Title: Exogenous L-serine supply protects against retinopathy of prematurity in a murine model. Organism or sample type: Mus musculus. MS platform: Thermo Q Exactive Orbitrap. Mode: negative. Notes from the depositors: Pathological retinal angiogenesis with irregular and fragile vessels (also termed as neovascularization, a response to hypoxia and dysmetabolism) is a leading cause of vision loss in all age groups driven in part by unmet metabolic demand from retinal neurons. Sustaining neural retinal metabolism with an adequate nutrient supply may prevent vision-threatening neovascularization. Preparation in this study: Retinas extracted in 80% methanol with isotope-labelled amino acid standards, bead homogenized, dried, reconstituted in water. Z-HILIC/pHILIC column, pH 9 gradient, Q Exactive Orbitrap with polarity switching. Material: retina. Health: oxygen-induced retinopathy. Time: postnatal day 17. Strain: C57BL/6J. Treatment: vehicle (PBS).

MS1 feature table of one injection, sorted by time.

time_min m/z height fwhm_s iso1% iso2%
4.36 228.0990 1.7e4 78 - -
4.36 281.1054 1.4e4 26 - -
4.36 83.0374 1.4e4 68 - -
4.36 105.0319 1.2e4 12 - -
4.38 153.9800 3.4e4 27 - -
4.38 94.9960 2.3e4 28 - -
4.40 119.9747 5.2e4 24 - -
4.40 167.9780 3.7e4 14 - -
4.40 144.0189 1.5e4 42 - -
4.40 143.0811 1.3e4 44 - -
4.43 106.0202 9.9e4 15 - -
4.43 107.0153 3.4e4 18 - -
4.43 146.0458 3.0e4 28 - -
4.43 84.0442 2.8e4 106 - -
4.43 139.0610 2.7e4 55 - -
4.43 208.0094 1.9e4 28 - -
4.43 94.9628 1.9e4 13 - -
4.43 121.0267 1.8e4 23 - -
4.43 96.0190 1.4e4 69 - -
4.43 162.0406 1.3e4 52 - -
4.43 109.0599 1.2e4 46 - -
4.43 107.0601 1.1e4 58 - -
4.45 97.0395 8.7e4 46 - -
4.45 298.1552 4.3e4 64 - -
4.45 194.9044 3.9e4 36 - -
4.45 218.9835 3.6e4 25 - -
4.45 123.0185 3.3e4 66 - -
4.45 114.0183 2.7e4 62 - -
4.45 279.2318 1.7e4 64 - -
4.45 341.1946 1.7e4 30 - -
4.45 162.9804 1.6e4 24 - -
4.45 163.1113 1.5e4 61 - -
4.45 174.0851 1.4e4 12 - -
4.45 183.0309 1.2e4 19 - -
4.47 135.9695 1.7e4 45 - -
4.47 84.7065 1.5e4 61 - -
4.47 85.0031 1.5e4 38 - -
4.47 176.0195 1.4e4 22 - -
4.49 116.9272 9.0e4 53 - -
4.49 267.0897 1.4e4 20 - -
4.49 150.9964 1.3e4 54 - -
4.49 155.9455 1.3e4 38 - -
4.49 401.0768 1.3e4 14 - -
4.51 499.1479 1.6e4 15 - -
4.51 271.0747 1.5e4 27 - -
4.51 139.0056 1.5e4 44 - -
4.51 73.0282 1.5e4 37 - -
4.53 307.9163 3.5e4 36 - -
4.53 220.0636 3.0e4 46 - -
4.53 485.1319 1.4e4 21 - -
4.55 194.0114 6.6e4 20 - -
4.55 232.9234 3.5e4 36 - -
4.57 85.9983 2.7e4 176 - -
4.57 167.0559 2.1e4 107 - -
4.57 214.0913 2.0e4 25 - -
4.57 162.0294 1.8e4 35 - -
4.57 84.7067 1.8e4 18 - -
4.57 108.0441 1.7e4 132 - -
4.57 143.0699 1.6e4 11 - -
4.57 199.0975 1.6e4 103 - -
4.57 156.9427 1.5e4 11 - -
4.57 258.0985 1.5e4 5 - -
4.57 185.0648 1.3e4 17 - -
4.57 299.1477 1.3e4 52 - -
4.59 150.0294 4.7e4 83 - -
4.59 132.0382 4.5e4 23 - -
4.59 177.0403 3.1e4 24 - -
4.59 178.0719 2.9e4 73 - -
4.59 176.0451 2.8e4 66 - -
4.59 185.0454 2.8e4 40 - -
4.59 215.1037 2.5e4 18 - -
4.59 160.0694 2.5e4 42 - -
4.59 141.0191 2.4e4 18 - -
4.59 135.0185 1.9e4 43 - -
4.59 246.0984 1.8e4 27 - -
4.59 134.8634 1.5e4 18 - -
4.59 97.0031 1.5e4 31 - -
4.59 241.1194 1.5e4 70 - -
4.59 110.0709 1.4e4 26 - -
4.59 69.9171 1.4e4 16 - -
4.59 296.1254 1.3e4 25 - -
4.59 217.1081 1.3e4 62 - -
4.59 125.0535 1.2e4 41 - -
4.59 279.6678 1.2e4 13 - -
4.59 236.0929 1.2e4 13 - -
4.59 109.0598 1.2e4 19 - -
4.62 93.0082 7.3e4 65 - -
4.62 119.0237 6.8e4 131 - -
4.62 199.0723 6.1e4 40 - -
4.62 187.0722 5.3e4 67 - -
4.62 239.1038 4.9e4 61 - -
4.62 188.0928 4.3e4 8 - -
4.62 107.0548 4.1e4 47 - -
4.62 205.0717 3.6e4 73 - -
4.62 213.0768 3.2e4 19 - -
4.62 189.0879 3.1e4 126 - -
4.62 187.0975 2.7e4 35 - -
4.62 226.0833 2.7e4 22 - -
4.62 231.0987 2.4e4 116 - -
4.62 151.0691 2.4e4 51 - -
4.62 192.0876 2.4e4 105 - -
4.62 217.0717 1.8e4 22 - -
4.62 186.0407 1.7e4 115 - -
4.62 245.1144 1.4e4 9 - -
4.62 129.0317 1.4e4 16 - -
4.62 143.0474 1.2e4 13 - -
4.62 258.9199 1.2e4 37 - -
4.64 241.0818 1.0e5 24 16 -
4.64 190.0529 6.4e4 39 - -
4.64 134.0457 5.7e4 28 - -
4.64 152.9848 2.7e4 14 - -
4.64 238.0833 2.6e4 15 - -
4.64 124.0583 2.1e4 16 - -
4.64 166.0971 1.7e4 20 - -
4.64 173.0566 1.6e4 75 - -
4.64 305.1258 1.6e4 5 - -
4.64 74.0235 1.5e4 50 - -
4.64 203.0754 1.3e4 92 - -
4.64 276.0991 1.3e4 24 - -
4.64 239.0674 1.3e4 34 - -
4.64 204.0514 1.2e4 24 - -
4.64 233.9834 1.2e4 20 - -
4.64 183.0509 1.2e4 10 - -
4.64 166.0801 1.2e4 14 - -
4.66 101.0595 5.5e4 42 - -
4.66 178.0495 1.8e4 33 - -
4.66 100.9843 1.2e4 22 - -
4.68 203.0672 1.6e4 89 - -
4.70 188.0927 3.7e4 12 - -
4.72 85.0394 1.7e4 44 - -
4.72 175.0974 1.6e4 19 - -
4.74 72.9918 3.3e4 6 - -
4.74 126.0294 3.1e4 70 - -
4.74 153.0289 2.7e4 5 - -
4.74 110.0234 2.5e4 25 - -
4.74 136.0138 2.0e4 9 - -
4.74 111.0379 1.5e4 37 - -
4.74 109.0029 1.2e4 23 - -
4.76 121.0281 7.1e4 19 - -
4.76 190.8931 2.9e4 9 - -
4.80 188.8961 4.0e4 10 - -
4.80 84.9571 1.6e4 9 - -
4.80 84.9359 1.5e4 5 - -
4.80 108.0270 1.2e4 21 - -
4.82 121.0281 6.6e4 10 - -
4.82 117.0543 6.4e4 28 - -
4.82 82.9393 4.1e4 7 - -
4.82 82.9668 3.9e4 12 - -
4.82 325.0431 3.8e4 11 - -
4.82 256.9182 3.7e4 14 - -
4.82 107.0152 3.4e4 10 - -
4.82 203.8675 3.1e4 54 - -
4.82 151.0498 3.0e4 104 - -
4.82 125.8989 2.7e4 38 - -
4.82 134.0457 2.4e4 20 - -
4.82 334.8956 2.3e4 10 - -
4.82 78.3848 1.6e4 44 - -
4.82 203.0482 1.6e4 32 - -
4.82 285.2699 1.6e4 64 - -
4.82 84.9643 1.5e4 9 - -
4.82 264.0470 1.4e4 7 - -
4.82 242.0852 1.4e4 5 - -
4.82 258.9152 1.3e4 7 - -
4.82 353.9528 1.2e4 51 - -
4.84 106.0202 9.9e4 12 - -
4.84 194.9723 1.4e4 49 - -
4.86 107.0554 3.0e4 15 - -
4.86 94.9628 1.9e4 9 - -
4.86 94.9964 1.8e4 14 - -
4.86 78.3854 1.5e4 21 - -
4.86 462.3071 1.3e4 79 - -
4.86 150.9964 1.3e4 74 - -
4.88 106.0589 8.9e4 6 - -
4.88 221.1029 1.2e4 17 - -
4.90 117.0192 7.8e4 9 - -
4.90 112.0502 2.5e4 15 - -
4.90 91.0120 1.9e4 9 - -
4.90 208.0614 1.9e4 14 - -
4.90 217.0910 1.8e4 29 - -
4.90 186.0659 1.7e4 32 - -
4.90 125.0535 1.4e4 11 - -
4.90 296.1254 1.4e4 34 - -
4.90 88.4893 1.4e4 32 - -
4.90 827.9262 1.3e4 9 - -
4.90 154.0397 1.3e4 12 - -
4.93 106.0595 9.9e4 16 - -
4.93 178.0971 1.2e4 44 - -
4.95 185.0567 1.7e4 29 - -
4.95 85.9984 1.6e4 9 - -
4.95 88.4888 1.2e4 65 - -
4.97 69.9175 1.1e4 31 - -
4.99 152.0007 9.3e4 17 - -
4.99 113.0342 4.3e4 87 - -
4.99 107.9327 3.4e4 40 - -
4.99 189.0026 1.9e4 34 - -
4.99 152.0160 1.6e4 8 - -
4.99 239.0153 1.2e4 12 - -
4.99 178.9822 1.1e4 25 - -
5.01 176.0372 3.3e4 32 - -
5.01 136.9898 2.8e4 14 - -
